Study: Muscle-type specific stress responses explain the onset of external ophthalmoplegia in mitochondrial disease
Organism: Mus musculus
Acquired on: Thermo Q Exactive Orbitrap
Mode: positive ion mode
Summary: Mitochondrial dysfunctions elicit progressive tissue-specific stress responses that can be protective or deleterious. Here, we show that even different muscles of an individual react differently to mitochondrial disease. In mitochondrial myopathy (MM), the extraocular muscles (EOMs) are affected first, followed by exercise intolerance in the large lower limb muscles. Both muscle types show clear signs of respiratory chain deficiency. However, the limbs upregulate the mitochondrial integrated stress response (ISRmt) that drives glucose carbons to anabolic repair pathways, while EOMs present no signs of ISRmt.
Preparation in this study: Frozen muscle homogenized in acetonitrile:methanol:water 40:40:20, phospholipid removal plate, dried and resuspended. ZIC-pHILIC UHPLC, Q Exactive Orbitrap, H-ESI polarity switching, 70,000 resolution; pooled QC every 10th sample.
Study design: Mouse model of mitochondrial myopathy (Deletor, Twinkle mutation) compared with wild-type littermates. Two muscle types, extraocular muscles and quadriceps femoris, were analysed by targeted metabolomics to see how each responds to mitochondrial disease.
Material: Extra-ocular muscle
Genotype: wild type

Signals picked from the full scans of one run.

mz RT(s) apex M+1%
343.154 141 3.6e5 -
356.243 141 3.4e5 -
243.159 142 2.0e6 -
282.279 142 1.7e6 -
255.159 142 1.6e6 -
209.154 142 1.6e6 -
272.258 142 1.2e6 -
258.206 142 1.1e6 -
253.179 142 1.1e6 -
277.237 142 9.2e5 -
392.337 142 8.5e5 -
404.228 142 6.8e5 -
286.201 142 5.0e5 -
118.065 142 4.7e5 -
177.127 142 4.7e5 -
329.153 142 4.1e5 -
361.258 142 3.8e5 -
294.206 142 3.4e5 -
241.180 143 1.9e6 -
195.138 143 1.9e6 -
231.123 143 1.5e6 -
293.197 143 1.5e6 -
255.195 143 1.4e6 -
258.170 143 1.3e6 -
237.185 143 8.2e5 -
271.154 143 6.9e5 -
239.200 143 6.6e5 -
294.243 143 6.5e5 -
279.159 143 6.3e5 -
257.138 143 5.5e5 -
228.168 143 5.2e5 -
225.148 144 2.0e6 -
348.201 144 2.0e6 -
306.191 144 1.1e6 -
252.181 144 1.0e6 -
304.212 144 1.0e6 -
223.169 144 9.7e5 -
384.295 144 9.7e5 -
318.227 144 7.6e5 -
267.232 144 6.8e5 -
